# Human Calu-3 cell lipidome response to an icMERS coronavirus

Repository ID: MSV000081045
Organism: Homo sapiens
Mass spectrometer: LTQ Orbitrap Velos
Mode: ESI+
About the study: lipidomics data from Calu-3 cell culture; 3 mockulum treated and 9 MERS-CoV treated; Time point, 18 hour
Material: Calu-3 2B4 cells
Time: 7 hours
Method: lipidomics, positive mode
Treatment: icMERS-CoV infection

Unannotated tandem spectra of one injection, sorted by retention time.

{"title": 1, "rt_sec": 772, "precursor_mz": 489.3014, "data": [[377.1779, 10000], [376.1751, 6172], [433.2407, 3364], [375.1720, 1113], [432.2375, 989], [321.1154, 728], [320.1124, 719], [489.3079, 370]]}

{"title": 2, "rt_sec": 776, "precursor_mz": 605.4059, "data": [[547.4135, 10000], [546.4587, 1625], [509.3887, 677], [265.2447, 394], [588.4933, 373], [587.5153, 338], [545.4320, 212]]}

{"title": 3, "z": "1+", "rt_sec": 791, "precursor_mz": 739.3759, "data": [[545.4623, 10000], [721.4727, 3699], [253.1028, 3111], [679.5474, 2655], [681.0993, 2002], [641.5875, 1883], [465.4707, 1405], [639.7714, 1276], [442.2185, 1200], [663.6295, 1054], [449.0949, 1024], [697.3427, 972], [195.0621, 942], [309.0710, 910]]}

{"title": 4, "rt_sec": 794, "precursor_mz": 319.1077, "data": [[263.0468, 10000], [319.1092, 6360]]}

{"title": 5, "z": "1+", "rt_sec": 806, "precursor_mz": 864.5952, "data": [[679.7408, 10000], [847.7052, 8423], [777.7438, 6021], [736.1830, 3840], [208.0401, 3735], [531.4316, 3691], [509.4869, 3076], [806.7543, 2971], [806.0643, 2634], [589.0303, 2539], [790.5005, 2478], [657.9547, 2319], [567.4297, 2097], [684.6653, 1952]]}

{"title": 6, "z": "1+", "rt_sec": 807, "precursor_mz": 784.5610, "data": [[298.2680, 10000], [767.5429, 8682], [766.4236, 7900], [280.2292, 7764], [296.2772, 5254], [297.3436, 4958], [724.3498, 4614], [585.3981, 3494], [725.2760, 2190], [208.0502, 2084], [487.4057, 2029], [686.5615, 1953], [697.6392, 1866], [722.5167, 1718]]}

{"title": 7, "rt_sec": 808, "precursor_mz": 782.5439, "data": [[296.2563, 10000], [279.2946, 1127], [764.6938, 1052], [726.4326, 933], [487.4839, 811], [765.5983, 432], [485.3381, 412], [643.4077, 310], [531.5528, 293], [390.2461, 278], [763.8595, 245], [605.4858, 240]]}

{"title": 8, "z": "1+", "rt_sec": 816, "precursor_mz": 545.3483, "data": [[527.6468, 10000], [500.4841, 7759], [526.4151, 5825], [301.1197, 4890], [528.3658, 4243], [320.2142, 3950], [485.4903, 3945], [443.4614, 3901], [339.3559, 3730], [484.2971, 3208], [487.5111, 2361], [329.2369, 1860], [352.3421, 1835], [346.0394, 1807]]}

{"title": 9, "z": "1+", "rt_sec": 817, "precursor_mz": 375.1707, "data": [[319.1092, 10000], [375.1721, 6030], [263.0467, 4626]]}

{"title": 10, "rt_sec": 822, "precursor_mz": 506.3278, "data": [[433.2407, 10000], [377.1782, 6504], [489.3034, 5586], [376.1758, 4382], [432.2378, 2612], [184.0732, 893], [375.1715, 768], [431.2357, 217]]}

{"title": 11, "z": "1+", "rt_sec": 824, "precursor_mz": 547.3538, "data": [[487.3474, 10000], [529.3375, 2913], [530.3857, 1411], [538.6381, 1165], [488.4377, 729], [362.3307, 722], [489.4449, 443], [475.4124, 411], [400.2524, 357], [441.2695, 341], [460.4247, 330], [208.0536, 291], [485.8329, 260], [539.4664, 231]]}

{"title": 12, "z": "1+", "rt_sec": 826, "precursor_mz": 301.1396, "data": [[140.0658, 10000], [263.9052, 7810], [283.1718, 7211], [292.0977, 3245], [245.0859, 2672], [255.2498, 2235], [241.2807, 2036], [265.0237, 1631], [259.2520, 1430], [273.3158, 1403], [284.1071, 1387], [141.1407, 1343], [189.1002, 1299], [187.1855, 1183]]}

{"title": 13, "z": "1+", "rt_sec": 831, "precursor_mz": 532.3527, "data": [[376.1751, 10000], [432.2371, 8976], [375.1721, 5019], [488.2992, 3103], [195.0027, 2133], [431.2343, 1957], [339.2885, 655], [320.1132, 418], [319.1091, 283]]}

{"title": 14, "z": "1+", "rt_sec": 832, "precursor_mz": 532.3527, "data": [[488.4053, 10000], [432.2977, 2163], [487.4364, 1364], [431.2958, 810], [516.3937, 457], [194.9944, 239]]}

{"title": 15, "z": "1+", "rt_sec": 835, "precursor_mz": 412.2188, "data": [[355.1496, 10000], [356.1576, 4607], [313.1519, 1625], [412.2199, 1367], [257.0894, 709], [298.0792, 645], [271.0926, 505], [328.1624, 272]]}

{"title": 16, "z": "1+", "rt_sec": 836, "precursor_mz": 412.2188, "data": [[356.1839, 10000], [355.1899, 3582], [369.2374, 1448], [313.1554, 735], [357.1888, 333], [394.3546, 300], [352.2379, 218]]}

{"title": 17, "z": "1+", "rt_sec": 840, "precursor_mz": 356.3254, "data": [[338.3032, 10000], [356.3285, 6572], [256.2443, 5205], [255.2066, 3438], [313.1737, 3425], [300.1760, 3374], [320.2887, 2479], [339.3182, 2018], [284.3130, 1835], [299.2254, 1464], [296.2223, 1364], [268.1817, 1060], [199.1649, 1052], [234.1286, 1024]]}

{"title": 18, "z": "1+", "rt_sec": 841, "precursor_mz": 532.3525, "data": [[375.1720, 10000], [431.2340, 8705], [487.2971, 3110], [532.3536, 557], [319.1093, 389]]}

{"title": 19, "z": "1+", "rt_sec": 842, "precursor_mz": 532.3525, "data": [[487.3428, 10000], [431.2795, 2482], [515.5052, 230]]}

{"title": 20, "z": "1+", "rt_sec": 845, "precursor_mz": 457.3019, "data": [[156.1381, 10000], [199.0726, 8180], [299.1611, 5409], [146.9814, 3964], [311.2578, 3714], [157.1415, 2537], [399.2519, 1344], [101.0954, 1231], [143.0101, 763], [207.1026, 648], [410.3600, 636], [197.8269, 636], [237.0571, 631], [114.0852, 603]]}

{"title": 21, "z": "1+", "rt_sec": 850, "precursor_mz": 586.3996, "data": [[419.2059, 10000], [475.2649, 7334], [569.3593, 6772], [551.2864, 2286], [134.9572, 2283], [191.0207, 1479], [265.0905, 1392], [568.4172, 1250], [327.1417, 1205], [526.2709, 842], [487.4204, 791], [194.9164, 621], [539.3439, 574], [325.1570, 572]]}

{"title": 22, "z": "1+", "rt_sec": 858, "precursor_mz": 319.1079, "data": [[263.0468, 10000], [319.1094, 3666]]}

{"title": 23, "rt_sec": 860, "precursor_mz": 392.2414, "data": [[392.2444, 10000], [307.1842, 5581], [308.1866, 5527], [306.1809, 1674], [309.1718, 211], [374.2444, 193], [364.2510, 126]]}

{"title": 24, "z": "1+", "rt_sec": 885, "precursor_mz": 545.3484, "data": [[527.4221, 10000], [528.3416, 5625], [284.1461, 4929], [282.1510, 3767], [487.2813, 2915], [485.3061, 2690], [484.2828, 2612], [184.0474, 2151], [460.3745, 1987], [351.1985, 1948], [489.2899, 1747], [503.1904, 1593], [400.4731, 1499], [501.2632, 1404]]}

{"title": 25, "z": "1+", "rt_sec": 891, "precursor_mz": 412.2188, "data": [[355.1498, 10000], [356.1578, 7803], [412.2201, 7715], [313.1521, 2002], [369.2146, 451], [257.0895, 356]]}

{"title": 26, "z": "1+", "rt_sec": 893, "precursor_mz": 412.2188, "data": [[356.2030, 10000], [355.2225, 3486], [369.3114, 1316], [313.2115, 916], [357.1331, 319], [395.3532, 206]]}

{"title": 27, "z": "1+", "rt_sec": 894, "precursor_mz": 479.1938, "data": [[423.1858, 10000], [447.2439, 1678], [339.2027, 1102], [424.1772, 696], [369.2153, 592], [367.1167, 532], [461.3741, 270], [193.0082, 212]]}

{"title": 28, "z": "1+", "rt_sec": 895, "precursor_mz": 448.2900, "data": [[390.2668, 10000], [430.3091, 1479], [387.3087, 1034], [405.3293, 710], [431.3931, 653], [392.2735, 492], [432.2214, 473], [439.9371, 435], [290.1587, 406], [141.0755, 355], [388.1674, 236], [413.4440, 235], [142.1230, 233], [393.2371, 201]]}

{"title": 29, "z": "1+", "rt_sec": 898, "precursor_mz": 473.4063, "data": [[431.2791, 10000], [455.2656, 4833], [417.1944, 3645], [456.2648, 3428], [412.9858, 2125], [414.7946, 1883], [163.9150, 1427], [415.8516, 1302], [438.1244, 1001], [388.1642, 817], [248.1114, 747], [195.0540, 664], [457.3705, 633], [352.2919, 572]]}

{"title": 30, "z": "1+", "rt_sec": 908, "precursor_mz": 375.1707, "data": [[319.1090, 10000], [263.0466, 5928], [375.1719, 4253]]}
